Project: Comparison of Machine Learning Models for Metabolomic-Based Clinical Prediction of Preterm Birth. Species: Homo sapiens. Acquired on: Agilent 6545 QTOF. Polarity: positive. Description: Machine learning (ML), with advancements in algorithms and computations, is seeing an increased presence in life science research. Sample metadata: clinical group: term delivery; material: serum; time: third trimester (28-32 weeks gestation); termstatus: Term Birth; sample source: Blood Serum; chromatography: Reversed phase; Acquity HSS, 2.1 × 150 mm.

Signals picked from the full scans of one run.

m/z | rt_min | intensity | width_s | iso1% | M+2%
439.228 | 8.30 | 8.2e2 | 4 | - | -
259.129 | 8.30 | 6.2e2 | 9 | - | -
285.205 | 8.30 | 3.1e3 | 4 | 18 | -
303.216 | 8.30 | 2.3e3 | 4 | - | -
327.155 | 8.30 | 7.2e2 | 3 | - | -
309.202 | 8.30 | 5.9e2 | 7 | - | -
374.226 | 8.31 | 7.7e2 | 14 | 51 | -
396.239 | 8.31 | 7.6e2 | 13 | - | -
171.085 | 8.31 | 7.9e2 | 4 | - | -
520.320 | 8.33 | 2.0e3 | 11 | - | -
341.169 | 8.33 | 9.5e2 | 5 | - | -
280.189 | 8.33 | 6.3e2 | 6 | - | -
307.114 | 8.34 | 1.3e3 | 4 | - | -
220.166 | 8.34 | 1.0e3 | 3 | - | -
126.075 | 8.34 | 9.8e2 | 4 | - | -
725.462 | 8.34 | 6.1e2 | 12 | - | -
393.187 | 8.35 | 2.0e3 | 4 | 22 | -
498.307 | 8.35 | 2.0e3 | 10 | 20 | -
520.822 | 8.35 | 1.2e3 | 10 | 37 | -
251.089 | 8.35 | 6.0e2 | 6 | - | -
235.130 | 8.36 | 5.8e2 | 4 | - | -
254.120 | 8.37 | 3.5e3 | 3 | 17 | -
681.436 | 8.37 | 1.0e3 | 15 | 37 | -
264.164 | 8.37 | 5.9e2 | 4 | - | -
316.283 | 8.37 | 6.9e2 | 4 | - | -
255.156 | 8.38 | 2.4e3 | 3 | - | -
637.410 | 8.38 | 1.6e3 | 14 | - | -
311.145 | 8.38 | 1.6e3 | 6 | - | -
498.809 | 8.38 | 9.4e2 | 11 | - | -
279.192 | 8.38 | 9.1e2 | 7 | - | -
195.582 | 8.38 | 5.7e2 | 4 | - | -
263.161 | 8.38 | 3.8e3 | 4 | - | -
333.166 | 8.38 | 3.1e3 | 4 | 20 | -
369.225 | 8.38 | 2.1e3 | 4 | 22 | -
351.215 | 8.38 | 1.7e3 | 4 | 36 | -
204.090 | 8.38 | 1.6e3 | 4 | 28 | -
224.603 | 8.38 | 6.3e2 | 4 | - | -
251.162 | 8.39 | 1.2e3 | 4 | - | -
386.252 | 8.39 | 1.1e3 | 3 | - | -
759.426 | 8.39 | 7.8e2 | 3 | 39 | -
